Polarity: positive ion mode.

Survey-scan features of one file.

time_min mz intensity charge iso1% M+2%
4.41 790.202 1.6e2 - - -
4.42 626.178 6.4e3 1 36 9
4.42 787.209 5.3e3 1 37 13
4.42 482.236 8.2e2 1 27 8
4.42 463.123 4.9e2 1 25 7
4.42 626.765 3.4e2 - - -
4.42 647.161 2.2e2 1 37 -
4.42 628.480 1.7e2 1 48 -
4.42 1411.375 1.5e2 1 64 -
4.42 1249.343 1.1e2 1 71 -
4.43 1271.330 1.3e2 - - -
4.43 1302.262 1.2e2 1 90 53
4.44 678.090 1.6e2 - - -
4.44 679.097 1.4e2 1 29 -
4.47 480.219 1.1e3 1 28 -
4.47 579.172 1.5e2 1 27 20
4.49 496.220 9.6e1 - - -
4.51 482.236 6.1e2 1 30 -
4.51 771.215 1.7e2 1 40 -
4.52 801.224 1.3e2 1 42 14
4.52 653.135 2.0e2 1 34 -
4.53 683.145 1.3e3 1 33 10
4.55 279.170 1.5e2 1 23 -
4.56 433.105 2.0e3 - - -
4.56 434.115 6.2e2 - - -
4.56 415.103 1.0e2 1 24 -
4.59 757.200 3.8e2 1 43 20
4.60 787.212 2.3e2 1 40 17
4.62 581.149 3.7e2 - - -
4.63 347.166 3.8e2 1 19 -
4.63 370.245 1.0e2 - - -
4.64 339.069 6.6e2 1 16 -
4.65 669.166 3.2e2 1 37 -
4.65 323.129 2.5e2 - - -
4.65 611.170 9.5e1 1 36 -
4.66 503.188 1.4e3 1 34 -
4.66 311.127 4.4e2 - - -
4.66 341.138 3.3e2 - - -
4.66 323.127 3.2e2 - - -
4.66 593.150 3.0e2 - - -
4.66 543.182 2.4e2 1 34 -
4.66 538.227 2.2e2 1 29 -
4.66 520.195 1.5e2 - - -
4.66 358.143 1.0e2 - - -
4.67 757.197 8.9e2 1 39 14
4.68 787.206 2.5e2 1 35 -
4.68 609.182 1.5e2 - - -
4.69 147.043 3.6e2 - - -
4.69 165.055 1.1e2 - - -
4.69 303.048 9.6e1 - - -
4.72 463.115 2.5e3 1 29 8
4.74 449.097 2.7e3 - - -
4.74 450.110 8.4e2 1 26 -
4.74 287.056 1.5e2 - - -
4.74 448.101 1.3e2 - - -
4.75 655.186 1.8e2 - - -
4.76 339.074 1.8e2 1 23 -
4.77 479.115 9.5e2 1 27 7
4.77 321.061 3.2e2 1 17 -
4.84 147.044 2.0e2 1 14 -
4.85 823.204 1.4e2 - - -
4.85 801.208 1.1e4 - - -
4.85 802.229 4.6e3 1 32 8
4.85 763.181 1.3e2 1 40 -
4.86 742.203 5.0e3 1 31 8
4.87 331.079 7.0e2 1 21 5
4.87 493.133 6.5e2 1 24 -
4.87 1511.409 1.3e2 1 78 -
4.87 794.165 1.1e2 - - -
4.88 772.211 8.7e3 1 33 8
4.88 1541.423 1.9e2 1 77 -
4.88 775.207 1.9e2 - - -
4.89 793.198 2.0e2 - - -
4.90 825.132 1.1e2 1 42 -
4.90 770.199 9.5e1 - - -
4.91 655.186 5.8e2 - - -
4.91 385.130 1.5e2 1 26 -
4.91 509.128 1.0e2 - - -
4.95 515.154 1.1e2 - - -
4.96 579.170 6.8e2 1 32 18
4.96 567.172 1.6e2 - - -
4.98 182.190 9.8e1 - - -
5.00 671.186 1.5e2 1 37 -
5.00 700.189 1.4e2 - - -
5.03 594.270 1.3e2 - - -
5.03 565.157 1.0e2 - - -
5.04 639.190 4.1e3 1 33 9
5.04 209.155 1.7e2 - - -
5.04 371.206 1.2e2 - - -
5.05 701.176 9.4e1 1 47 -
5.07 609.179 1.4e3 1 33 10
5.07 655.188 1.1e2 - - -
5.09 347.075 1.1e2 - - -
5.10 577.152 1.8e3 1 29 8
5.12 447.182 2.8e2 - - -
5.12 625.176 7.0e2 1 32 -
5.12 317.030 2.3e2 - - -
5.13 741.201 2.4e3 1 37 12
5.14 595.164 3.4e2 1 31 7
5.14 787.206 2.1e2 1 57 -
5.15 787.212 2.9e2 1 41 -
5.16 801.221 3.2e2 1 39 17
5.16 393.198 9.4e1 1 23 -
5.18 771.213 1.5e3 1 42 13
5.20 503.189 1.1e2 - - -
5.21 433.109 9.7e2 1 25 -
5.23 357.135 9.5e1 - - -
5.24 353.084 8.4e2 1 21 -
5.26 859.190 6.4e2 1 46 17
5.29 985.263 4.4e3 1 44 17
5.29 1038.167 1.2e2 1 88 -
5.30 493.106 5.3e3 - - -
5.30 494.124 3.1e3 - - -
5.30 495.141 1.0e3 1 18 -
5.30 331.081 2.2e2 - - -
5.30 492.122 2.0e2 - - -
5.30 1007.237 1.1e2 - - -
5.31 757.192 1.3e2 - - -
5.31 829.188 1.0e2 1 55 -
5.32 955.251 6.4e2 1 43 -
5.33 463.116 2.6e3 1 32 8
5.33 214.180 2.8e2 - - -
5.34 507.112 1.5e2 1 37 -
5.34 845.215 1.2e2 1 39 -
5.44 684.192 1.1e2 - - -
5.47 659.199 2.4e2 1 35 -
5.47 685.175 1.1e2 - - -
5.51 744.215 1.2e2 - - -
5.51 831.232 6.9e2 1 43 14
5.52 493.131 9.4e2 1 26 -
5.52 331.082 1.2e2 - - -
5.53 771.211 2.7e2 1 50 -
5.53 745.200 1.4e2 1 53 20
5.54 689.206 1.4e3 1 37 12
5.54 719.221 2.8e2 1 40 18
5.54 714.200 1.3e2 - - -
5.55 711.195 9.5e1 - - -
5.57 801.222 4.1e2 1 44 15
5.58 433.242 1.6e2 1 29 -
5.58 666.224 9.6e1 - - -
5.59 595.293 1.6e2 - - -
5.59 635.286 1.6e2 1 32 -
5.59 271.192 1.0e2 - - -
5.64 659.195 4.1e2 1 37 12
5.66 719.219 2.5e2 1 39 18
5.67 801.226 6.9e2 1 38 17
5.67 771.250 1.4e2 - - -
5.70 567.172 1.9e2 - - -
5.71 741.205 2.6e2 1 42 -
5.72 742.192 1.1e2 - - -
5.73 689.207 1.5e3 1 36 10
5.73 579.130 9.7e1 - - -
5.75 771.215 3.9e2 1 47 -
5.78 411.036 6.5e2 1 26 10
5.78 213.148 1.9e2 - - -
5.78 331.082 1.3e2 - - -
5.82 579.140 1.3e2 - - -
5.84 557.167 9.9e1 - - -
5.89 139.039 9.6e1 - - -
6.05 699.187 3.3e2 1 36 11
6.05 699.193 3.2e2 1 37 12
6.08 659.198 1.7e2 1 37 -
6.10 158.962 9.7e1 - - -
6.14 689.208 2.2e2 1 39 14
6.28 287.055 3.0e2 - - -
6.29 689.209 1.2e2 1 42 -
6.32 430.130 1.3e2 1 42 -
6.32 179.146 9.5e1 - - -
6.33 399.198 2.2e2 - - -
6.34 481.318 1.5e2 1 37 -
6.36 669.183 1.1e2 1 32 -
6.37 447.220 9.4e1 - - -
6.40 796.266 1.0e2 1 46 -
6.41 761.229 5.0e2 1 41 15
6.42 557.163 2.4e2 1 31 -
6.42 801.224 1.6e2 - - -
6.49 419.098 1.1e2 - - -
6.56 158.961 9.5e1 - - -
6.61 549.304 1.0e2 - - -
6.88 158.962 1.1e2 - - -
7.04 497.146 1.3e2 - - -
7.09 332.083 3.4e2 1 19 -
7.10 331.074 1.3e3 - - -
7.10 714.070 9.7e1 - - -
7.13 527.153 5.4e2 1 32 7
7.16 301.071 2.3e2 - - -
7.16 383.151 1.1e2 1 21 69
7.18 195.138 2.0e2 - - -
7.18 352.220 2.0e2 - - -
7.19 351.211 8.4e2 - - -
7.19 275.197 7.5e2 - - -
7.19 293.209 4.4e2 1 26 -
7.19 710.368 4.2e2 - - -
7.19 711.374 3.5e2 - - -
7.19 713.377 1.7e2 1 35 -
7.20 276.204 1.9e2 - - -
7.20 364.134 1.6e2 1 32 -
7.24 497.145 1.2e2 - - -
7.32 527.154 3.1e2 1 35 -
7.55 165.128 1.2e2 - - -
7.56 612.297 1.1e2 - - -
7.57 353.228 5.9e2 - - -
7.64 353.226 7.4e2 - - -
7.64 295.226 4.0e2 1 21 -
7.64 715.405 3.1e2 1 35 54
7.64 714.400 3.0e2 - - -
7.64 277.216 2.7e2 - - -
7.64 354.234 1.7e2 - - -
7.64 683.468 9.3e1 - - -
7.64 598.316 3.5e2 - - -
7.64 599.320 2.6e2 1 31 -
7.65 601.327 1.3e2 - - -
7.69 237.145 9.9e1 - - -
7.70 269.084 1.7e2 - - -
7.72 238.066 1.4e2 - - -
7.72 237.147 1.2e2 1 17 -
7.73 482.230 7.1e2 - - -
7.73 179.138 6.6e2 - - -
7.73 161.129 5.2e2 - - -
7.73 483.235 3.8e2 1 29 47
7.73 197.153 2.3e2 - - -
7.73 271.085 1.4e2 - - -
7.73 180.147 1.3e2 - - -
7.74 279.091 1.2e2 - - -
7.74 162.136 1.1e2 - - -
7.90 607.310 1.3e2 - - -
7.98 607.306 1.3e2 1 38 -
7.99 549.305 3.9e2 1 39 -
8.00 567.317 1.5e2 1 36 -
8.00 301.251 1.2e2 - - -
8.01 638.240 9.9e1 - - -
9.06 158.965 9.5e1 - - -
9.18 795.335 1.1e2 1 54 23
9.18 387.176 9.3e2 1 30 6
9.19 432.237 3.6e2 1 30 6
9.19 409.161 3.4e2 1 29 6
9.19 418.222 1.6e2 1 31 -
9.19 105.070 1.3e2 1 14 -
9.19 404.207 1.2e2 - - -
9.40 158.962 9.9e1 1 13 -
10.00 460.268 9.6e1 1 37 -
10.15 415.212 9.2e1 1 31 -
10.18 337.236 1.1e2 1 27 -
10.23 367.145 9.8e1 - - -
10.40 699.355 1.1e3 1 38 11
10.40 353.266 7.5e2 1 26 5
10.40 659.363 3.3e2 1 37 10
10.40 694.401 3.2e2 1 36 12
10.40 497.310 3.1e2 1 36 7
10.40 730.285 2.2e2 1 68 23
10.40 335.257 1.6e2 1 25 -
10.40 261.223 1.4e2 1 27 -
10.40 677.375 1.0e2 1 30 -
10.41 367.147 1.4e2 2 33 -
10.41 705.330 1.3e2 2 57 -
10.51 477.277 1.3e2 - - -
10.56 518.320 1.6e3 1 33 -
10.57 520.286 2.6e2 - - -
10.66 261.222 1.6e2 1 28 -
10.67 699.355 1.2e3 1 34 12
10.67 353.266 7.7e2 1 26 -
10.67 694.400 3.5e2 1 41 -
10.67 730.285 2.2e2 1 72 -
10.68 705.328 9.7e1 2 77 -
10.69 335.258 1.6e2 - - -
10.76 476.276 5.9e2 1 28 -
11.04 277.215 4.7e2 1 20 5
11.07 505.258 1.1e2 - - -
11.18 542.323 1.2e2 - - -
11.21 527.238 2.3e2 - - -
11.21 505.254 2.0e2 - - -
11.21 333.240 7.7e2 1 29 -
11.21 1009.501 9.7e1 1 59 25
11.22 487.245 1.8e2 1 30 -
11.28 478.287 1.5e3 1 29 6
11.33 520.331 3.9e3 1 41 -
11.33 542.321 2.4e2 - - -
11.33 452.241 1.3e2 - - -
11.33 1056.629 1.0e2 1 67 -
11.38 579.281 3.3e2 1 33 -
11.39 487.241 2.2e2 - - -
11.41 537.301 6.4e2 1 31 9
11.41 538.302 2.1e2 1 29 -
11.41 560.377 1.3e2 1 28 -
11.41 546.363 1.1e2 - - -
11.42 353.266 4.9e2 1 30 -
11.42 1051.616 2.5e2 1 60 21
11.42 497.311 2.0e2 - - -
11.42 261.221 1.2e2 - - -
11.42 532.349 9.4e1 1 40 -
11.43 523.287 1.2e2 1 29 -
11.45 522.290 5.0e2 - - -
11.52 261.223 1.1e2 1 21 -
11.53 992.601 1.2e2 - - -
11.53 478.287 2.1e3 1 32 7
11.53 460.280 1.0e2 1 44 -
11.54 333.242 2.5e2 1 27 -
11.54 982.546 1.5e2 1 45 66
11.55 487.244 3.8e2 1 28 -
11.55 527.241 1.4e2 1 38 -
11.56 469.235 2.2e2 1 30 -
11.59 520.332 4.0e3 1 40 9
11.59 335.257 4.7e2 1 25 -
11.59 1056.631 2.2e2 1 56 -
11.59 542.319 2.0e2 - - -
11.59 1057.627 1.3e2 - - -
11.59 452.242 1.1e2 1 29 -
11.59 529.252 1.0e2 - - -
11.65 1051.617 3.5e2 1 65 23
11.65 532.347 2.1e2 1 43 -
11.65 261.222 2.1e2 - - -
11.65 560.378 1.8e2 1 38 -
11.65 497.315 1.3e2 - - -
11.65 543.279 1.1e2 2 61 -
11.66 537.301 9.8e2 1 34 9
11.66 353.265 9.1e2 1 29 -
11.66 497.310 1.3e2 - - -
11.66 546.364 1.3e2 1 37 -
11.77 337.273 1.7e2 1 24 -
11.79 597.308 9.5e1 1 29 -
11.80 496.337 1.1e2 - - -
11.82 279.235 1.2e2 - - -
11.85 522.283 1.7e2 1 36 -
11.92 496.339 2.1e2 - - -
11.97 433.238 1.0e2 - - -
11.98 335.259 2.4e2 1 31 -
11.99 489.261 1.1e2 - - -
12.17 454.290 8.0e2 1 25 -
12.23 496.333 2.3e3 1 30 6
12.23 518.324 1.1e2 - - -
12.30 522.354 8.2e2 1 29 -
12.52 480.309 1.1e2 1 31 -
12.57 522.354 6.7e2 1 35 8
13.03 337.273 3.5e2 - - -
13.03 531.268 9.6e1 1 33 -
13.04 531.404 4.2e2 1 40 9
13.04 890.546 1.5e2 1 62 -
13.04 659.362 1.3e2 1 28 -
13.05 895.502 5.5e2 1 50 17
13.05 711.466 2.9e2 1 42 15
13.05 873.521 2.5e2 1 56 -
13.05 549.415 2.2e2 1 36 -
13.05 465.218 1.5e2 2 49 -
13.05 466.214 9.5e1 1 30 -
13.17 353.271 9.9e1 - - -
13.27 417.239 1.2e2 1 25 -
13.29 457.231 1.1e2 - - -
13.43 539.189 1.3e2 - - -
13.44 505.255 2.9e2 - - -
13.53 529.389 1.1e2 - - -
13.60 893.487 2.1e2 1 43 -
13.61 465.260 5.2e2 - - -
13.62 312.261 3.6e2 1 20 -
13.62 270.096 1.0e2 2 37 -
13.62 311.254 1.3e3 - - -
13.62 505.253 5.1e2 1 27 -
13.62 447.250 4.1e2 1 32 5
13.62 483.269 1.9e2 - - -
13.62 987.520 1.4e2 1 55 23
13.62 1021.456 9.6e1 1 66 63
13.63 965.536 3.6e2 1 49 -
13.64 466.264 1.4e2 - - -
13.64 302.978 1.3e2 - - -
13.65 506.259 1.4e2 - - -
13.66 539.191 2.5e2 - - -
13.67 541.184 1.1e2 - - -
13.73 336.329 1.2e2 1 26 -
13.74 336.325 1.2e2 - - -
13.81 524.370 2.0e2 1 34 -
14.08 337.273 9.4e1 1 28 -
14.09 263.238 1.6e2 - - -
14.12 352.321 1.7e2 1 23 -
14.13 374.304 9.4e1 1 30 -
14.16 279.228 6.7e2 - - -
14.16 335.152 2.9e2 1 21 41
14.16 280.236 1.9e2 - - -
14.22 497.311 3.4e2 1 34 -
14.22 335.257 2.9e2 - - -
14.22 733.450 3.1e3 1 41 13
14.22 711.467 1.0e3 1 46 13
14.22 756.526 4.7e2 1 46 14
14.22 739.422 3.5e2 2 83 -
14.22 728.494 3.5e2 - - -
14.22 742.506 2.4e2 1 46 18
14.22 693.458 1.7e2 1 47 19
14.22 271.085 1.6e2 - - -
14.22 813.391 1.6e2 1 46 57
14.22 707.399 1.4e2 1 37 -
14.22 767.389 1.1e2 1 64 -
14.22 667.377 1.0e2 1 45 -
14.23 531.401 1.8e3 1 40 10
14.23 549.414 8.5e2 1 39 9
14.23 741.419 1.5e2 2 44 -
14.23 1443.915 1.3e2 1 77 31
14.23 1444.909 9.3e1 1 45 -
14.24 384.191 2.7e2 2 49 -
14.24 385.190 1.6e2 2 42 -
14.27 433.244 1.1e2 - - -
14.30 600.414 3.8e2 1 57 -
14.30 617.418 1.8e2 1 42 12
